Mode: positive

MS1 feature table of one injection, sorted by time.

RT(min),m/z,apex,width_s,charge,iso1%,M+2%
3.38,341.131,3.3e3,3,-,-,-
3.38,256.954,3.2e3,40,-,-,-
3.39,199.188,3.9e3,180,-,-,-
3.39,530.313,3.1e3,2,-,-,-
3.39,494.775,2.9e3,2,-,-,-
3.39,245.914,2.7e3,15,-,-,-
3.39,715.376,3.3e3,4,1,46,-
3.39,219.899,3.0e3,3,-,-,-
3.39,377.165,2.8e3,3,2,52,-
3.40,659.819,5.1e3,3,2,50,-
3.40,660.066,3.8e3,2,-,-,-
3.40,528.055,3.8e3,3,-,-,-
3.40,527.858,2.9e3,3,-,-,-
3.41,834.417,5.0e3,3,2,101,-
3.41,809.910,3.4e3,3,2,86,-
3.41,317.188,3.2e3,2,-,-,-
3.41,154.004,3.2e3,255,-,-,-
3.41,528.254,3.1e3,3,-,-,-
3.41,569.262,2.6e3,3,-,-,-
3.41,991.567,7.7e3,3,-,-,-
3.41,933.354,4.4e3,3,-,-,-
3.41,880.999,3.2e3,3,-,-,-
3.42,933.059,1.3e4,5,-,-,-
3.42,933.180,1.0e4,6,-,-,-
3.42,991.633,5.6e3,2,-,-,-
3.42,986.441,3.1e3,2,2,95,-
3.42,670.614,2.8e3,2,3,101,-
3.42,997.437,2.5e3,2,-,-,-
3.42,881.280,7.1e3,3,-,-,-
3.42,586.529,6.5e3,3,2,92,-
3.42,388.189,3.7e3,3,2,55,-
3.42,782.703,2.8e3,2,-,-,-
3.43,203.063,1.1e4,3,-,-,-
3.43,586.779,8.1e3,3,2,43,-
3.43,782.368,5.7e3,3,-,-,-
3.43,782.032,8.3e3,3,-,-,-
3.43,388.193,4.4e3,3,2,46,-
3.43,838.925,2.7e3,3,2,58,-
3.44,842.597,3.1e3,3,-,-,-
3.44,843.002,2.7e3,2,-,-,-
3.44,595.613,1.3e4,2,3,90,-
3.44,447.213,6.2e3,3,-,-,-
3.44,582.966,6.1e3,3,3,116,-
3.44,118.064,6.1e3,3,-,-,-
3.44,446.962,6.1e3,3,2,55,-
3.44,892.914,4.6e3,3,2,90,-
3.44,557.955,4.2e3,3,3,106,-
3.44,590.290,4.1e3,2,3,95,-
3.44,608.264,3.9e3,2,3,100,-
3.44,884.933,3.1e3,3,2,111,-
3.44,842.799,2.9e3,2,-,-,-
3.45,707.950,1.3e4,2,3,104,-
3.45,695.305,3.8e3,3,3,114,-
3.45,720.600,3.3e3,3,3,117,-
3.45,842.398,2.9e3,3,-,-,-
3.45,702.625,2.5e3,2,3,108,-
3.46,413.693,6.1e3,3,-,-,-
3.46,788.429,5.0e3,2,1,56,-
3.46,769.624,3.8e3,3,-,-,-
3.46,616.100,3.3e3,2,-,-,-
3.47,615.700,5.9e3,3,-,-,-
3.47,615.503,3.7e3,3,-,-,-
3.47,769.371,3.4e3,3,2,68,-
3.47,219.896,2.9e3,15,-,-,-
3.47,615.904,5.2e3,3,-,-,-
3.47,256.951,3.2e3,4,-,-,-
3.48,720.792,3.2e3,3,2,73,-
3.48,701.820,3.1e3,3,2,62,-
3.48,749.066,3.0e3,2,-,-,-
3.48,919.465,2.6e3,3,1,65,-
3.49,304.248,1.2e4,2,1,19,-
3.49,229.139,3.5e3,4,-,-,-
3.49,284.054,2.6e3,3,-,-,-
3.49,414.187,7.3e3,3,2,38,-
3.49,118.122,6.6e3,4,-,-,-
3.50,331.209,9.9e3,4,1,14,-
3.50,789.415,6.6e3,3,1,37,-
3.50,824.135,2.6e3,3,3,135,-
3.50,763.724,2.5e3,3,-,-,-
3.51,98.984,5.1e3,3,-,-,-
3.51,183.077,3.3e3,2,-,-,-
3.51,205.060,2.8e3,3,-,-,-
3.51,145.002,2.5e3,3,-,-,-
3.52,151.035,7.4e3,132,-,-,-
3.52,578.797,5.8e3,1,-,-,-
3.52,100.112,4.8e3,1,-,-,-
3.52,185.022,7.7e3,86,-,-,-
3.52,282.907,4.2e3,6,-,-,-
3.52,218.974,3.2e3,46,-,-,-
3.52,705.830,3.1e3,2,-,-,-
3.53,705.581,3.4e3,3,2,54,-
3.53,692.737,2.7e3,3,-,-,-
3.53,991.502,2.5e3,2,-,-,-
3.54,112.978,1.3e4,286,-,-,-
3.54,667.057,2.7e3,2,-,-,-
3.54,696.834,2.6e3,4,-,-,-
3.54,601.580,1.0e4,2,3,85,-
3.54,171.149,7.5e3,3,-,-,-
3.54,901.863,6.4e3,2,2,89,-
3.54,893.879,5.3e3,3,2,93,-
3.54,696.583,3.3e3,3,-,-,-
3.54,557.471,3.0e3,4,-,-,-
3.54,614.564,2.7e3,1,-,-,-
3.55,557.668,3.0e3,4,-,-,-
3.55,557.270,2.5e3,4,-,-,-
3.55,712.049,1.3e4,3,3,130,-
3.56,843.411,2.8e3,5,-,-,-
3.56,920.153,7.6e3,2,3,212,-
3.56,554.260,7.2e3,4,2,67,-
3.56,919.900,7.2e3,3,-,-,-
3.56,843.014,4.3e3,2,-,-,-
3.56,919.648,4.0e3,2,-,-,-
3.56,920.650,3.8e3,1,-,-,-
3.56,843.215,3.6e3,3,-,-,-
3.56,236.999,3.3e3,43,-,-,-
3.56,842.814,3.0e3,3,-,-,-
3.57,635.979,9.3e3,3,3,106,-
3.57,648.766,6.6e3,3,2,71,-
3.57,535.287,5.4e3,3,2,63,-
3.57,470.487,4.1e3,3,-,-,-
3.57,976.724,3.4e3,2,-,-,-
3.57,929.635,3.2e3,2,-,-,-
3.57,629.793,3.1e3,3,2,62,-
3.57,976.475,2.9e3,3,2,96,-
3.57,929.386,2.8e3,3,2,68,-
3.57,931.481,2.7e3,2,2,92,-
3.57,910.424,2.5e3,2,-,-,-
3.57,613.996,1.0e4,3,3,104,-
3.57,626.645,9.1e3,3,3,105,-
3.57,921.491,8.5e3,3,-,-,-
3.57,737.602,5.0e3,3,-,-,-
3.57,621.653,4.7e3,3,3,75,-
3.57,621.322,4.5e3,3,3,98,-
3.57,369.843,4.0e3,4,3,60,-
3.57,470.238,3.9e3,3,2,60,-
3.57,942.467,3.7e3,4,2,116,-
3.57,546.276,3.5e3,4,2,63,-
3.57,939.463,2.9e3,3,2,106,-
3.58,608.305,7.5e3,3,3,102,-
3.58,737.348,6.6e3,3,2,58,-
3.58,590.082,6.0e3,3,-,-,-
3.58,590.282,5.5e3,3,-,-,-
3.58,790.060,3.7e3,3,3,73,-
3.58,589.880,3.5e3,3,-,-,-
3.58,590.481,3.3e3,3,-,-,-
3.58,737.097,3.2e3,3,1,59,-
3.58,209.202,3.0e3,4,-,-,-
3.59,282.903,4.0e3,6,-,-,-
3.60,613.342,5.9e3,2,2,70,-
3.60,725.842,3.2e3,2,2,88,-
3.60,919.273,3.1e3,3,-,-,-
3.60,919.081,3.0e3,3,-,-,-
3.61,706.872,9.0e3,3,2,82,-
3.61,714.856,8.1e3,3,2,76,-
3.61,476.906,6.4e3,3,3,83,-
3.61,733.823,2.8e3,2,2,75,-
3.61,918.869,2.6e3,3,-,-,-
3.61,894.397,1.4e4,3,1,82,13
3.61,904.386,1.0e4,3,1,23,-
3.61,885.412,8.3e3,3,-,-,-
3.61,900.390,6.9e3,3,2,59,-
3.61,890.902,6.7e3,3,2,54,-
3.61,890.655,6.2e3,3,2,89,-
3.61,723.711,5.7e3,3,-,-,-
3.61,904.886,5.4e3,2,-,-,-
3.61,866.400,3.7e3,3,2,98,-
3.61,913.621,2.9e3,3,2,68,-
3.61,720.515,2.6e3,2,-,-,-
3.61,825.443,2.6e3,3,-,-,-
3.62,904.134,1.0e4,3,2,79,-
3.62,885.163,7.8e3,3,2,72,-
3.62,236.168,6.9e3,4,-,-,-
3.62,900.140,6.0e3,3,2,99,-
3.62,903.885,5.8e3,2,-,-,-
3.62,723.510,5.2e3,3,-,-,-
3.62,606.783,5.1e3,2,-,-,-
3.62,808.372,4.8e3,2,3,129,-
3.62,723.917,4.2e3,3,-,-,-
3.62,795.722,4.0e3,2,3,113,-
3.62,884.911,3.9e3,2,1,83,-
3.62,606.531,3.6e3,2,2,83,-
3.62,890.404,3.2e3,3,-,-,-
3.62,619.345,3.2e3,2,1,37,-
3.62,899.893,3.2e3,3,-,-,-
3.62,723.314,3.2e3,3,1,46,-
3.62,913.872,2.9e3,2,-,-,-
3.62,472.275,2.9e3,3,-,-,-
3.62,724.119,2.9e3,2,-,-,-
3.62,909.624,2.5e3,2,2,100,-
3.62,199.129,5.7e3,2,-,-,-
3.62,217.104,5.7e3,4,-,-,-
3.62,295.049,5.1e3,3,-,-,-
3.63,430.331,1.0e4,3,1,26,-
3.64,646.576,1.4e4,3,2,44,-
3.64,646.325,9.4e3,3,2,116,-
3.64,861.425,5.1e3,3,3,139,-
3.64,312.154,3.4e3,3,-,-,-
3.64,703.573,3.2e3,20,1,41,-
3.64,271.916,2.7e3,3,-,-,-
3.65,234.203,4.0e3,3,-,-,-
